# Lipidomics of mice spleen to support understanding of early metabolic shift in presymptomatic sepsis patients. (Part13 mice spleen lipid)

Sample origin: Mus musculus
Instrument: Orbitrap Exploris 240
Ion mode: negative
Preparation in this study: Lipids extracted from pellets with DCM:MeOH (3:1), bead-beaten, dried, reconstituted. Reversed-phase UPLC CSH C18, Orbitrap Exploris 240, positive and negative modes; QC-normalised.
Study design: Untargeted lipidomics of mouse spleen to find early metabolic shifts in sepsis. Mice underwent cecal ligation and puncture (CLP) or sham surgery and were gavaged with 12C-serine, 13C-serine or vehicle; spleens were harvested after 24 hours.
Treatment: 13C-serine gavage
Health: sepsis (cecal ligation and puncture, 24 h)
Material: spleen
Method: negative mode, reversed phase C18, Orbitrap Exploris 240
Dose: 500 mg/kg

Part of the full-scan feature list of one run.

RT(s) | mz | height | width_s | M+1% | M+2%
32 | 219.845 | 1.2e6 | 7 | - | -
33 | 220.814 | 5.2e6 | 3 | - | -
33 | 218.817 | 4.9e6 | 3 | - | -
33 | 222.811 | 1.8e6 | 3 | - | -
33 | 207.837 | 1.3e6 | 3 | - | -
33 | 205.840 | 1.2e6 | 3 | - | -
33 | 201.802 | 1.2e6 | 2 | - | -
35 | 298.943 | 1.8e7 | 3 | 4 | 4
36 | 206.973 | 4.0e6 | 10 | 5 | 2
38 | 311.002 | 3.2e6 | 5 | 16 | 10
38 | 329.927 | 1.4e6 | 5 | 16 | 38
39 | 281.010 | 6.5e6 | 5 | - | -
39 | 357.008 | 3.9e6 | 5 | 19 | 11
39 | 223.028 | 2.6e6 | 5 | - | -
39 | 299.934 | 1.5e6 | 5 | 9 | 38
39 | 375.932 | 1.0e6 | 5 | 21 | 41
40 | 289.906 | 9.3e5 | 5 | 10 | 54
43 | 385.021 | 3.9e6 | 4 | 24 | 14
43 | 403.946 | 2.4e6 | 4 | 26 | 49
43 | 413.974 | 1.2e6 | 5 | 28 | 14
44 | 300.963 | 1.0e6 | 5 | - | -
44 | 297.047 | 3.6e6 | 3 | - | -
45 | 383.982 | 9.5e6 | 6 | 22 | 10
45 | 433.964 | 8.8e5 | 5 | 31 | 15
46 | 223.028 | 1.4e7 | 5 | - | -
46 | 239.060 | 5.1e6 | 5 | - | -
46 | 503.084 | 2.3e6 | 5 | 44 | 22
46 | 225.008 | 2.3e6 | 4 | - | -
46 | 202.079 | 2.2e6 | 6 | 14 | -
46 | 224.027 | 1.7e6 | 5 | 11 | -
46 | 532.038 | 1.3e7 | 5 | 45 | 28
46 | 225.025 | 1.3e6 | 5 | - | -
46 | 321.982 | 1.1e6 | 5 | 26 | 12
46 | 431.026 | 1.0e6 | 4 | 29 | 19
46 | 423.936 | 9.5e5 | 6 | 28 | 46
47 | 355.028 | 3.5e7 | 6 | 21 | 9
47 | 373.953 | 1.2e7 | 6 | 24 | 44
47 | 371.958 | 9.8e5 | 6 | 22 | -
47 | 363.924 | 3.8e6 | 6 | 24 | 76
49 | 578.043 | 3.6e6 | 3 | 41 | 26
49 | 549.090 | 1.4e6 | 3 | 36 | 27
49 | 568.014 | 1.1e6 | 3 | 45 | 55
49 | 401.034 | 1.5e7 | 3 | 21 | 10
49 | 595.095 | 2.8e6 | 3 | 52 | 34
49 | 409.930 | 2.0e6 | 4 | 23 | 66
49 | 614.020 | 1.9e6 | 3 | 48 | 62
49 | 624.049 | 1.6e6 | 3 | 44 | 30
49 | 373.039 | 1.5e6 | 3 | 25 | 22
49 | 419.959 | 1.5e6 | 3 | 25 | 39
51 | 317.101 | 1.2e6 | 4 | 14 | -
51 | 459.040 | 9.1e5 | 8 | 31 | -
53 | 429.047 | 2.1e7 | 4 | 30 | 15
53 | 447.972 | 1.1e7 | 4 | 29 | 45
53 | 458.001 | 5.6e6 | 4 | 31 | 17
53 | 437.943 | 4.8e6 | 4 | 30 | 76
53 | 680.075 | 3.1e6 | 3 | 62 | 40
53 | 441.937 | 1.0e6 | 4 | 30 | 10
53 | 388.155 | 9.9e5 | 3 | 22 | -
55 | 415.032 | 5.3e6 | 4 | 32 | 16
55 | 433.956 | 2.6e6 | 4 | 29 | 44
55 | 423.927 | 1.4e6 | 4 | 23 | 71
55 | 209.013 | 1.3e6 | 4 | - | -
55 | 443.985 | 1.2e6 | 3 | 28 | -
60 | 612.330 | 2.3e6 | 4 | 30 | 8
61 | 489.050 | 8.9e5 | 4 | 34 | 25
62 | 206.973 | 3.9e6 | 30 | - | -
62 | 256.955 | 8.7e5 | 31 | - | -
63 | 588.330 | 8.5e6 | 4 | 34 | 7
63 | 524.278 | 3.0e6 | 4 | 31 | 9
63 | 523.969 | 1.3e6 | 3 | - | -
63 | 505.045 | 4.2e6 | 3 | 41 | 26
63 | 513.940 | 1.1e6 | 3 | 39 | 94
64 | 389.076 | 2.3e6 | 3 | 35 | 19
64 | 202.079 | 1.9e6 | 5 | 10 | -
64 | 435.082 | 1.4e6 | 3 | 28 | 19
64 | 503.066 | 2.0e7 | 5 | 37 | 19
64 | 521.991 | 9.3e6 | 5 | 38 | 49
64 | 532.019 | 7.4e6 | 5 | 39 | 21
64 | 564.330 | 5.4e6 | 4 | 29 | 5
64 | 511.962 | 2.8e6 | 5 | 40 | 76
64 | 489.014 | 2.2e6 | 4 | 41 | 23
64 | 828.112 | 2.1e6 | 3 | 81 | -
64 | 373.045 | 1.7e6 | 3 | 26 | 14
64 | 552.273 | 9.7e5 | 4 | 36 | -
64 | 571.973 | 9.4e5 | 4 | 30 | 63
65 | 500.278 | 4.2e6 | 4 | 25 | 5
65 | 507.939 | 9.7e5 | 5 | 34 | 53
68 | 528.273 | 1.7e6 | 4 | 31 | 6
76 | 489.050 | 3.4e6 | 4 | 35 | 22
76 | 507.975 | 2.1e6 | 4 | 36 | 53
76 | 518.004 | 8.6e5 | 4 | 36 | -
80 | 566.346 | 2.2e6 | 5 | 33 | 8
80 | 533.059 | 1.7e6 | 3 | 40 | 24
80 | 551.983 | 1.3e6 | 3 | 36 | 51
80 | 373.045 | 9.3e5 | 3 | 33 | -
81 | 540.330 | 6.8e6 | 5 | 28 | 6
81 | 503.066 | 5.3e6 | 5 | 37 | 25
81 | 521.991 | 3.0e6 | 5 | 40 | 56
81 | 532.019 | 1.7e6 | 5 | 37 | 21
81 | 297.047 | 1.2e6 | 7 | - | -
81 | 210.950 | 1.0e6 | 32 | - | -
81 | 511.962 | 9.7e5 | 6 | 34 | 88
83 | 563.033 | 8.8e5 | 3 | 40 | 23
85 | 596.009 | 9.4e6 | 6 | 47 | 56
85 | 606.038 | 5.4e6 | 5 | 50 | 26
85 | 573.390 | 2.7e6 | 5 | 28 | 7
85 | 588.979 | 2.1e6 | 6 | - | -
85 | 452.278 | 1.3e6 | 4 | 32 | -
85 | 645.992 | 1.1e6 | 5 | 39 | 59
86 | 577.085 | 2.9e7 | 5 | 46 | 28
86 | 976.150 | 3.7e6 | 4 | 82 | 78
86 | 223.028 | 3.6e6 | 4 | - | -
86 | 239.060 | 3.5e6 | 4 | - | -
86 | 373.045 | 2.3e6 | 3 | 31 | 16
86 | 202.079 | 2.0e6 | 4 | 11 | -
86 | 1014.125 | 1.8e6 | 4 | 62 | 47
86 | 1012.127 | 1.6e6 | 4 | 92 | -
86 | 993.202 | 1.4e6 | 4 | 93 | 75
86 | 585.981 | 6.1e6 | 5 | 41 | 88
86 | 589.977 | 1.6e6 | 6 | 36 | 15
89 | 478.294 | 1.1e6 | 4 | 27 | 5
91 | 426.103 | 1.4e6 | 4 | 20 | 63
108 | 491.998 | 1.2e6 | 4 | 36 | 48
108 | 473.073 | 3.4e6 | 4 | 30 | 15
115 | 568.362 | 3.2e6 | 5 | 32 | 7
120 | 695.977 | 8.6e5 | 5 | 46 | -
120 | 651.104 | 2.8e7 | 5 | 54 | 35
120 | 659.999 | 6.8e6 | 7 | 52 | 96
120 | 1124.187 | 4.1e6 | 4 | 100 | 90
120 | 1162.163 | 3.2e6 | 4 | 71 | 51
120 | 663.995 | 2.7e6 | 7 | 34 | 17
120 | 1160.164 | 2.3e6 | 4 | 107 | -
120 | 1141.239 | 2.1e6 | 4 | 113 | 105
120 | 202.079 | 2.1e6 | 5 | 11 | -
120 | 697.973 | 1.3e6 | 4 | 38 | 42
121 | 239.060 | 1.4e7 | 4 | - | -
121 | 223.028 | 8.8e6 | 4 | - | -
121 | 670.028 | 7.8e6 | 6 | 56 | 68
121 | 313.078 | 6.5e6 | 4 | 21 | 15
121 | 581.140 | 2.6e6 | 4 | 50 | 35
121 | 480.309 | 2.5e6 | 5 | 30 | 7
121 | 240.058 | 1.9e6 | 4 | 7 | -
121 | 571.111 | 1.9e6 | 5 | 48 | 64
121 | 241.056 | 1.4e6 | 4 | - | -
121 | 224.027 | 1.3e6 | 4 | 10 | -
121 | 225.025 | 9.7e5 | 5 | - | -
121 | 720.011 | 9.5e5 | 6 | 52 | 56
121 | 297.047 | 9.0e5 | 4 | 21 | -
121 | 680.057 | 3.9e6 | 6 | 54 | 38
121 | 674.024 | 1.3e6 | 6 | 40 | 18
122 | 327.233 | 9.2e5 | 5 | 27 | -
128 | 454.134 | 4.5e6 | 3 | 23 | 59
128 | 206.973 | 3.0e6 | 18 | - | -
128 | 490.111 | 2.2e6 | 3 | 24 | 94
129 | 445.239 | 3.8e6 | 7 | 25 | 5
130 | 667.533 | 1.8e7 | 3 | 41 | 10
130 | 666.536 | 4.3e6 | 3 | - | -
130 | 325.184 | 1.4e6 | 5 | 17 | 4
130 | 311.169 | 1.4e6 | 5 | 19 | 5
130 | 304.914 | 1.4e6 | 36 | - | -
130 | 421.226 | 9.3e5 | 5 | 23 | -
133 | 567.088 | 1.1e7 | 3 | 51 | 35
133 | 454.134 | 3.5e6 | 5 | 23 | 60
133 | 521.082 | 3.5e6 | 3 | 45 | 29
133 | 303.233 | 1.5e6 | 3 | 21 | -
134 | 490.111 | 1.7e6 | 5 | 26 | 84
134 | 299.026 | 9.1e5 | 3 | - | -
135 | 671.099 | 1.8e6 | 3 | 62 | 49
141 | 577.085 | 2.1e7 | 5 | 46 | 28
141 | 585.981 | 9.3e6 | 4 | 47 | 101
141 | 589.975 | 2.9e6 | 4 | 36 | 18
141 | 976.149 | 1.9e6 | 3 | 83 | 74
141 | 497.093 | 9.4e6 | 5 | 40 | 61
141 | 596.009 | 9.1e6 | 5 | 43 | 59
141 | 202.079 | 5.1e6 | 4 | 12 | -
141 | 923.238 | 1.8e6 | 4 | 82 | 89
141 | 203.087 | 1.5e6 | 5 | - | -
141 | 524.111 | 1.1e6 | 5 | 32 | 22
141 | 549.090 | 1.0e6 | 5 | 46 | 50
142 | 461.116 | 7.5e7 | 5 | 41 | 25
142 | 507.121 | 3.7e7 | 5 | 44 | 26
142 | 575.109 | 3.0e6 | 6 | 48 | -
142 | 606.038 | 2.4e6 | 6 | 47 | 31
142 | 465.111 | 1.9e6 | 5 | 23 | -
142 | 811.319 | 1.1e6 | 4 | 66 | 30
144 | 440.074 | 9.8e5 | 4 | 25 | 83
144 | 671.099 | 1.5e6 | 3 | 52 | 39
144 | 717.104 | 9.3e5 | 3 | 56 | 46
144 | 389.076 | 8.7e5 | 6 | 34 | 26
145 | 623.090 | 2.5e6 | 4 | 41 | 26
174 | 771.992 | 1.2e6 | 6 | 53 | 53
175 | 734.018 | 6.1e6 | 7 | 64 | 103
175 | 744.047 | 5.9e6 | 8 | - | -
175 | 202.079 | 3.2e6 | 5 | 13 | -
175 | 738.014 | 2.7e6 | 7 | 45 | -
175 | 1289.277 | 1.8e6 | 5 | 100 | -
175 | 203.087 | 1.0e6 | 5 | - | -
175 | 313.078 | 2.6e7 | 5 | 24 | 15
175 | 725.122 | 2.2e7 | 6 | 61 | 44
175 | 655.159 | 1.3e7 | 5 | 57 | 46
175 | 239.060 | 4.6e6 | 5 | - | -
175 | 645.130 | 3.8e6 | 5 | 62 | 70
175 | 1272.225 | 2.7e6 | 5 | 120 | -
175 | 223.028 | 2.6e6 | 5 | - | -
175 | 1291.277 | 2.4e6 | 5 | 74 | 46
175 | 387.097 | 2.4e6 | 4 | 34 | 16
175 | 297.047 | 2.3e6 | 5 | - | -
175 | 681.156 | 1.1e6 | 5 | 66 | 36
176 | 746.045 | 4.4e6 | 8 | 49 | -
176 | 754.076 | 2.8e6 | 7 | 72 | 54
176 | 1308.202 | 1.9e6 | 6 | 124 | -
177 | 745.048 | 3.5e6 | 8 | - | -
180 | 518.143 | 8.7e5 | 4 | 23 | 102
181 | 482.166 | 3.0e6 | 5 | 25 | 63
181 | 492.195 | 1.1e6 | 5 | 24 | 31
181 | 595.101 | 1.7e6 | 4 | 58 | 41
187 | 482.166 | 3.4e6 | 3 | 24 | 60
187 | 206.973 | 2.2e6 | 46 | - | -
187 | 518.143 | 2.0e6 | 3 | 29 | 93
189 | 473.270 | 2.2e6 | 7 | 26 | 6
189 | 723.595 | 2.1e7 | 3 | 45 | 12
189 | 722.598 | 5.1e6 | 3 | - | -
189 | 393.277 | 2.7e6 | 3 | 24 | 31
189 | 325.184 | 2.3e6 | 4 | 20 | 4
189 | 311.169 | 2.2e6 | 4 | 23 | 4
189 | 421.226 | 1.5e6 | 5 | 25 | 3
189 | 339.200 | 1.3e6 | 4 | 19 | 3
189 | 297.153 | 9.8e5 | 4 | 15 | -
189 | 457.226 | 8.9e5 | 5 | 33 | 6
190 | 808.572 | 8.7e5 | 4 | 51 | 14
190 | 671.099 | 1.4e6 | 4 | 56 | 43
190 | 582.141 | 9.6e5 | 8 | - | -
191 | 641.107 | 2.1e6 | 4 | 59 | 40
192 | 482.166 | 4.1e6 | 3 | 25 | 62
192 | 518.142 | 2.2e6 | 3 | 24 | 94
194 | 665.137 | 9.5e5 | 3 | 44 | 29
194 | 521.083 | 6.5e6 | 4 | 49 | 31
194 | 725.125 | 3.1e6 | 3 | 59 | 37
194 | 611.133 | 2.1e6 | 4 | - | -
194 | 581.140 | 2.0e6 | 8 | - | -
194 | 647.109 | 1.9e6 | 4 | 62 | 55
194 | 612.133 | 1.4e6 | 4 | 62 | 30
194 | 700.020 | 1.2e6 | 3 | 56 | 70
194 | 681.096 | 1.0e6 | 3 | 61 | 42
194 | 710.050 | 8.9e5 | 3 | 43 | 34
196 | 445.084 | 2.7e7 | 4 | 40 | 24
196 | 651.103 | 1.2e7 | 4 | 53 | 38
196 | 670.028 | 9.2e6 | 4 | 55 | 68
196 | 659.999 | 4.2e6 | 3 | 52 | 99
196 | 680.057 | 3.7e6 | 4 | 60 | 39
196 | 571.111 | 3.1e6 | 4 | 51 | 63
196 | 535.135 | 2.9e6 | 4 | 44 | 25
196 | 202.079 | 1.8e6 | 5 | 11 | -
196 | 663.995 | 1.7e6 | 3 | 40 | 17
208 | 521.083 | 1.1e7 | 4 | 47 | 29
208 | 727.098 | 6.8e6 | 4 | 58 | 43
208 | 746.026 | 5.2e6 | 4 | 62 | 71
208 | 725.125 | 4.3e6 | 4 | 58 | -
208 | 735.997 | 4.2e6 | 4 | 53 | 101
208 | 611.133 | 2.8e6 | 4 | 57 | 43
208 | 756.054 | 1.9e6 | 4 | 56 | 46
208 | 647.109 | 1.7e6 | 4 | 58 | 70
208 | 739.992 | 1.6e6 | 4 | 43 | 23
208 | 674.128 | 1.4e6 | 4 | 61 | 47
208 | 202.079 | 1.2e6 | 4 | 15 | -
223 | 810.034 | 5.8e6 | 8 | 58 | 45
223 | 808.037 | 4.9e6 | 8 | 71 | -
223 | 846.011 | 1.0e6 | 8 | - | -
224 | 818.066 | 4.3e6 | 7 | 72 | 86
224 | 828.095 | 2.5e6 | 6 | - | -
224 | 830.095 | 1.3e6 | 6 | - | -
224 | 799.141 | 1.5e7 | 6 | 69 | 57
224 | 240.058 | 2.2e6 | 4 | 11 | -
224 | 865.502 | 2.1e6 | 4 | 48 | 14
224 | 755.174 | 1.8e6 | 5 | 68 | 64
224 | 1420.264 | 1.8e6 | 5 | 125 | -
224 | 203.087 | 1.2e6 | 4 | - | -
225 | 729.178 | 4.9e7 | 4 | 66 | 51
225 | 313.078 | 2.5e7 | 4 | 23 | 14
225 | 239.060 | 1.7e7 | 4 | - | -
225 | 387.097 | 1.2e7 | 3 | 32 | 18
225 | 719.149 | 7.1e6 | 5 | 67 | 79
225 | 223.028 | 6.4e6 | 4 | - | -
225 | 202.079 | 3.6e6 | 5 | 13 | -
225 | 297.047 | 2.3e6 | 4 | 22 | 21
225 | 1438.317 | 1.9e6 | 5 | 98 | 75
225 | 241.056 | 1.5e6 | 4 | - | -
225 | 1456.240 | 1.3e6 | 5 | - | -
225 | 1437.316 | 1.2e6 | 4 | - | -
225 | 746.168 | 9.1e5 | 5 | 63 | 48
226 | 1457.241 | 2.0e6 | 5 | 116 | 109
226 | 803.138 | 1.7e6 | 6 | 34 | 13
226 | 829.096 | 1.4e6 | 6 | - | -
226 | 447.064 | 1.0e6 | 4 | 41 | 21
226 | 519.103 | 4.7e6 | 4 | 45 | 30
227 | 813.032 | 1.2e6 | 8 | 57 | 23
228 | 725.121 | 1.2e6 | 5 | 55 | 44
228 | 744.047 | 1.0e6 | 4 | 64 | 74
234 | 595.101 | 9.7e5 | 5 | 50 | 37
236 | 206.973 | 2.0e6 | 56 | - | -
236 | 841.502 | 1.0e6 | 4 | 52 | 17
242 | 444.106 | 1.4e6 | 5 | 19 | 84
242 | 595.101 | 7.6e6 | 4 | 55 | 41
243 | 817.502 | 1.8e6 | 5 | 52 | 16
249 | 758.080 | 9.9e5 | 4 | 56 | 71
249 | 739.156 | 2.1e6 | 4 | 59 | 39
249 | 748.052 | 1.4e6 | 4 | 59 | 97
257 | 793.502 | 1.4e6 | 5 | 50 | 13
263 | 916.007 | 1.4e6 | 7 | 61 | 50
263 | 914.009 | 1.2e6 | 7 | 72 | -
263 | 905.113 | 1.0e6 | 7 | 67 | 55
265 | 743.139 | 5.2e6 | 7 | 70 | 55
265 | 671.099 | 1.6e6 | 9 | 63 | 56
265 | 769.502 | 1.4e6 | 5 | 44 | 12
266 | 202.079 | 1.1e6 | 6 | 11 | -
267 | 755.096 | 6.4e6 | 5 | 62 | 47
267 | 763.992 | 4.3e6 | 5 | 58 | 96
267 | 774.021 | 2.7e6 | 5 | 71 | 71
267 | 727.101 | 1.1e6 | 5 | 60 | 52
267 | 755.961 | 1.4e6 | 5 | 55 | 51
267 | 753.964 | 1.1e6 | 5 | 55 | -
270 | 564.344 | 1.0e6 | 5 | 35 | 8
284 | 873.159 | 1.3e7 | 8 | - | -
285 | 875.158 | 8.0e6 | 8 | 55 | -
285 | 793.168 | 7.7e6 | 5 | 63 | 83
285 | 225.025 | 2.0e6 | 5 | - | -
285 | 820.186 | 1.7e6 | 6 | 76 | 55
285 | 203.087 | 1.1e6 | 5 | - | -
286 | 803.196 | 6.2e7 | 4 | 72 | 58
286 | 239.060 | 4.7e7 | 4 | - | -
286 | 223.028 | 1.6e7 | 5 | - | -
286 | 313.078 | 8.7e6 | 5 | 26 | 12
286 | 240.059 | 6.2e6 | 4 | 9 | 7
286 | 387.097 | 6.1e6 | 4 | 29 | 18
286 | 241.056 | 4.3e6 | 5 | - | -
286 | 202.079 | 4.1e6 | 5 | 11 | -
286 | 224.027 | 2.0e6 | 5 | 11 | -
286 | 829.193 | 1.6e6 | 5 | 77 | 73
288 | 874.160 | 8.9e6 | 8 | - | -
288 | 892.084 | 5.9e6 | 8 | 72 | 97
288 | 902.114 | 3.4e6 | 7 | 73 | 67
288 | 877.157 | 1.9e6 | 8 | 37 | 17
288 | 920.029 | 1.0e6 | 10 | - | -
288 | 884.053 | 6.4e6 | 10 | 63 | 49
288 | 882.055 | 5.3e6 | 10 | 78 | -
291 | 819.517 | 1.2e6 | 7 | 51 | 16
295 | 789.144 | 6.7e6 | 5 | 71 | 59
295 | 671.099 | 4.6e6 | 5 | 59 | 46
295 | 743.139 | 4.2e6 | 5 | 67 | 53
295 | 916.007 | 2.5e6 | 5 | 67 | 51
295 | 905.113 | 2.3e6 | 5 | 73 | 56
295 | 914.009 | 2.2e6 | 5 | 74 | -
295 | 924.037 | 1.1e6 | 5 | 70 | 96
309 | 714.054 | 3.4e6 | 5 | 51 | 63
309 | 704.026 | 2.6e6 | 5 | 52 | 95
309 | 724.083 | 1.2e6 | 5 | 59 | 39
309 | 795.517 | 9.4e5 | 5 | 46 | 18
309 | 708.021 | 9.4e5 | 5 | 38 | 19
309 | 695.130 | 4.7e6 | 5 | 58 | 38
317 | 868.003 | 2.8e6 | 5 | 74 | -
317 | 202.079 | 2.0e6 | 5 | 11 | -
317 | 888.061 | 1.1e6 | 6 | 76 | 63
318 | 743.139 | 2.7e7 | 5 | 71 | 59
318 | 878.032 | 5.0e6 | 5 | 69 | 89
318 | 857.132 | 5.0e6 | 6 | 72 | -
318 | 859.106 | 4.6e6 | 5 | 72 | 60
318 | 779.115 | 4.3e6 | 5 | 66 | 90
318 | 806.134 | 3.9e6 | 5 | 74 | 52
318 | 870.001 | 3.9e6 | 5 | 61 | 49
320 | 771.518 | 1.6e6 | 5 | 46 | 14
321 | 806.497 | 1.1e6 | 6 | 53 | 23
323 | 898.559 | 9.0e5 | 7 | 61 | 21
325 | 813.174 | 2.6e6 | 5 | 63 | 48
325 | 822.070 | 2.0e6 | 5 | 62 | 107
325 | 832.099 | 1.1e6 | 5 | 63 | 77
325 | 893.155 | 1.1e6 | 5 | 81 | 71
332 | 857.518 | 2.3e6 | 6 | 49 | 16
332 | 888.061 | 9.6e5 | 5 | 70 | 51
333 | 743.139 | 4.9e6 | 5 | 66 | 54
333 | 859.105 | 2.8e6 | 5 | 69 | 55
333 | 878.032 | 2.6e6 | 5 | 75 | 91
333 | 870.001 | 1.3e6 | 5 | 64 | 48
333 | 857.132 | 1.2e6 | 5 | 76 | -
333 | 868.003 | 1.1e6 | 5 | 71 | -
340 | 874.560 | 1.0e6 | 13 | 57 | -
341 | 883.533 | 2.0e6 | 6 | 52 | 17
341 | 893.155 | 1.0e6 | 7 | 80 | 71
344 | 782.497 | 1.3e6 | 6 | 54 | 20
350 | 1028.049 | 9.3e5 | 7 | 89 | 110
350 | 893.155 | 2.0e6 | 7 | 83 | 73
350 | 1009.126 | 9.4e5 | 7 | 96 | 81
352 | 769.148 | 1.0e6 | 6 | 63 | 44
358 | 789.144 | 3.7e6 | 5 | 71 | 58
358 | 743.139 | 3.6e6 | 5 | 72 | 55
358 | 859.105 | 2.9e6 | 5 | 72 | 65
358 | 857.131 | 2.8e6 | 7 | 71 | -
358 | 868.003 | 2.2e6 | 5 | 76 | -
358 | 779.115 | 1.6e6 | 5 | 72 | 84
359 | 870.001 | 2.8e6 | 5 | 60 | 47
359 | 878.032 | 2.3e6 | 6 | 79 | 93
